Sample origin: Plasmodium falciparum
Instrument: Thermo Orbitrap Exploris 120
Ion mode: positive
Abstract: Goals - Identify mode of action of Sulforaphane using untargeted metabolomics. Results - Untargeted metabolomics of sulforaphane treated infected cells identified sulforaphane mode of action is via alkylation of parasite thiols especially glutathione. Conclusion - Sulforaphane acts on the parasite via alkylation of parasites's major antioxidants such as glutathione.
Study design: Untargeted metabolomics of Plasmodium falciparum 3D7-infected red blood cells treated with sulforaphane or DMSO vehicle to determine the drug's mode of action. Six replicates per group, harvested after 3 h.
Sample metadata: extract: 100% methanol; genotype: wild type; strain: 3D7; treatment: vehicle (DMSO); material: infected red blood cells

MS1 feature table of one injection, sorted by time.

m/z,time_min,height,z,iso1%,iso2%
697.522,18.03,1.4e6,1,55,-
671.826,18.03,1.3e6,-,-,-
680.484,18.03,1.2e6,-,-,-
660.234,18.03,1.1e6,-,-,-
632.000,18.03,1.0e6,-,-,-
653.914,18.03,9.5e5,-,-,-
710.003,18.03,8.6e5,-,-,-
680.874,18.03,6.6e5,-,-,-
453.275,18.03,5.4e5,-,-,-
365.207,18.03,5.4e5,-,-,-
648.319,18.03,5.0e5,-,-,-
447.326,18.03,5.0e5,-,-,-
210.168,18.03,5.0e5,-,-,-
343.307,18.03,4.3e5,-,-,-
735.574,18.03,3.8e5,-,-,-
80.508,18.03,3.1e5,-,-,-
640.806,18.04,1.6e6,-,-,-
676.228,18.04,1.4e6,-,-,-
454.848,18.04,1.3e6,-,-,-
675.983,18.04,1.1e6,-,-,-
649.810,18.04,9.5e5,-,-,-
618.692,18.04,7.5e5,-,-,-
661.087,18.04,5.8e5,-,-,-
719.898,18.04,5.0e5,-,-,-
453.301,18.06,1.4e6,-,-,-
620.484,18.06,1.4e6,-,-,-
656.303,18.06,1.2e6,-,-,-
627.999,18.06,8.4e5,-,-,-
227.188,18.06,6.7e5,-,-,-
113.337,18.06,5.7e5,-,-,-
526.431,18.06,5.3e5,-,-,-
113.071,18.06,4.6e5,-,-,-
453.237,18.06,4.3e5,-,-,-
671.724,18.07,1.7e6,-,-,-
645.408,18.07,1.7e6,-,-,-
654.114,18.07,1.6e6,-,-,-
619.479,18.07,1.3e6,-,-,-
658.515,18.07,1.2e6,-,-,-
627.798,18.07,9.6e5,-,-,-
646.631,18.07,8.0e5,-,-,-
646.520,18.07,7.2e5,-,-,-
739.576,18.07,6.3e5,-,-,-
369.238,18.07,5.2e5,-,-,-
446.323,18.09,1.7e6,-,-,-
641.005,18.09,1.4e6,-,-,-
658.616,18.09,1.4e6,-,-,-
729.567,18.09,1.0e6,-,-,-
685.032,18.09,9.5e5,-,-,-
619.093,18.09,9.4e5,-,-,-
627.698,18.09,9.0e5,-,-,-
649.911,18.09,9.0e5,-,-,-
672.425,18.09,9.0e5,-,-,-
216.232,18.09,8.7e5,-,-,-
623.094,18.09,8.7e5,-,-,-
656.193,18.09,8.1e5,-,-,-
435.323,18.09,7.8e5,-,-,-
660.973,18.09,7.4e5,-,-,-
616.298,18.09,6.3e5,-,-,-
734.795,18.09,5.6e5,-,-,-
484.386,18.10,2.5e6,1,29,-
227.183,18.10,2.1e6,-,-,-
666.087,18.10,2.0e6,-,-,-
695.549,18.10,1.8e6,-,-,-
667.322,18.10,1.6e6,-,-,-
77.394,18.10,1.6e6,-,-,-
469.338,18.10,1.4e6,-,-,-
654.214,18.10,1.3e6,-,-,-
656.323,18.10,1.3e6,-,-,-
394.315,18.10,1.1e6,-,-,-
790.560,18.10,1.1e6,-,-,-
371.265,18.10,1.1e6,-,-,-
75.501,18.10,1.1e6,-,-,-
340.273,18.10,1.0e6,-,-,-
202.217,18.10,1.0e6,-,-,-
640.588,18.10,8.3e5,-,-,-
671.202,18.10,8.3e5,-,-,-
710.114,18.10,6.6e5,-,-,-
243.170,18.10,6.3e5,-,-,-
169.879,18.10,5.6e5,-,-,-
391.296,18.10,4.1e5,-,-,-
649.611,18.12,2.1e6,-,-,-
645.308,18.12,1.7e6,-,-,-
649.711,18.12,1.7e6,-,-,-
680.430,18.12,1.4e6,-,-,-
715.004,18.12,1.4e6,-,-,-
632.101,18.12,1.1e6,-,-,-
676.027,18.12,1.0e6,-,-,-
690.323,18.12,9.7e5,3,121,-
680.874,18.12,8.7e5,-,-,-
744.554,18.12,7.7e5,-,-,-
383.296,18.12,7.3e5,-,-,-
412.305,18.12,6.6e5,-,-,-
699.548,18.12,6.1e5,-,-,-
467.324,18.12,5.0e5,-,-,-
77.505,18.12,4.8e5,-,-,-
685.989,18.13,1.2e6,-,-,-
680.013,18.13,1.2e6,-,-,-
684.831,18.13,1.0e6,-,-,-
627.899,18.13,9.7e5,-,-,-
644.499,18.13,9.2e5,-,-,-
